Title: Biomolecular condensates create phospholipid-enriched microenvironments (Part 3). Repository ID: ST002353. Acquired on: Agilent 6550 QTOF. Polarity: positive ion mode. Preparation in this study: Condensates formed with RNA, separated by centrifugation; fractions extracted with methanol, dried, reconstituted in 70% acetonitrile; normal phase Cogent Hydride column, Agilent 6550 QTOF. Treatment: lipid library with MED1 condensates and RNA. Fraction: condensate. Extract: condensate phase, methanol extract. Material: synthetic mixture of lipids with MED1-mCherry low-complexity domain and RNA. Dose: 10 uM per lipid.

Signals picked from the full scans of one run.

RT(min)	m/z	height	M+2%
25.45	211.168	5.6e3	-
25.45	400.253	5.5e3	-
25.45	81.030	5.1e3	-
25.46	236.169	2.7e4	-
25.46	197.150	2.6e4	-
25.46	141.087	1.6e4	-
25.46	323.184	1.3e4	-
25.46	282.277	1.2e4	-
25.46	107.046	1.2e4	-
25.46	279.266	9.3e3	-
25.46	247.203	7.3e3	-
25.46	280.193	5.2e3	-
25.48	224.207	3.2e4	-
25.48	165.053	2.4e4	-
25.48	209.079	1.5e4	-
25.48	210.192	1.1e4	-
25.48	109.100	7.7e3	-
25.48	258.174	7.4e3	-
25.48	281.208	5.8e3	-
25.48	239.232	5.3e3	-
25.48	241.177	4.8e3	-
25.48	303.267	4.5e3	-
25.49	291.194	3.2e4	-
25.49	265.251	1.9e4	-
25.49	273.218	1.5e4	-
25.49	342.225	1.3e4	-
25.49	341.196	1.2e4	-
25.49	259.195	1.2e4	-
25.49	255.157	1.1e4	-
25.49	261.240	9.9e3	-
25.49	175.110	9.1e3	-
25.49	340.212	7.6e3	-
25.49	193.121	7.5e3	-
25.49	275.234	7.2e3	-
25.49	342.196	4.8e3	-
25.49	250.187	4.7e3	-
25.49	332.102	4.4e3	-
25.51	279.191	2.3e4	-
25.51	215.126	1.6e4	-
25.51	187.093	1.1e4	-
25.51	181.119	6.9e3	-
25.51	253.173	6.2e3	-
25.51	167.105	5.9e3	-
25.51	301.173	5.0e3	-
25.51	121.061	4.6e3	-
25.51	207.136	4.3e3	-
25.51	305.270	4.0e3	-
25.51	139.111	3.8e3	-
25.53	253.142	3.3e4	-
25.53	209.152	2.1e4	-
25.53	149.058	2.0e4	-
25.53	227.158	1.4e4	-
25.53	331.186	1.3e4	-
25.53	214.088	1.1e4	-
25.53	163.073	1.1e4	-
25.53	280.161	9.0e3	-
25.53	265.213	7.3e3	-
25.53	255.192	5.6e3	-
25.53	327.077	4.8e3	-
25.53	243.170	4.7e3	-
25.53	181.084	4.2e3	-
25.53	207.100	3.8e3	-
25.53	243.193	3.7e3	-
25.54	269.138	2.0e4	-
25.54	351.077	1.4e4	-
25.54	255.230	1.3e4	-
25.54	247.225	8.1e3	-
25.54	213.110	7.1e3	-
25.54	253.176	7.1e3	-
25.54	210.118	7.0e3	-
25.54	228.231	6.2e3	-
25.54	275.255	6.1e3	-
25.54	297.225	5.6e3	-
25.54	163.110	5.4e3	-
25.54	261.184	5.3e3	-
25.54	285.240	5.1e3	-
25.54	197.116	4.1e3	-
25.54	252.159	3.8e3	-
25.56	296.216	2.2e4	-
25.56	267.157	1.7e4	-
25.56	241.215	1.3e4	-
25.56	269.245	1.2e4	-
25.56	301.140	7.1e3	-
25.56	279.228	6.5e3	-
25.56	273.181	5.7e3	-
25.56	257.074	5.3e3	-
25.56	267.266	4.2e3	-
25.56	274.199	4.1e3	-
25.56	272.257	3.9e3	-
25.56	107.068	3.6e3	-
25.58	259.199	1.3e4	-
25.58	239.198	7.0e3	-
25.58	155.030	6.9e3	-
25.58	354.243	6.1e3	-
25.58	104.991	5.4e3	-
25.58	280.257	4.5e3	-
25.58	260.194	3.2e3	-
25.59	287.234	1.0e4	-
25.59	261.220	7.4e3	-
25.59	291.228	6.6e3	-
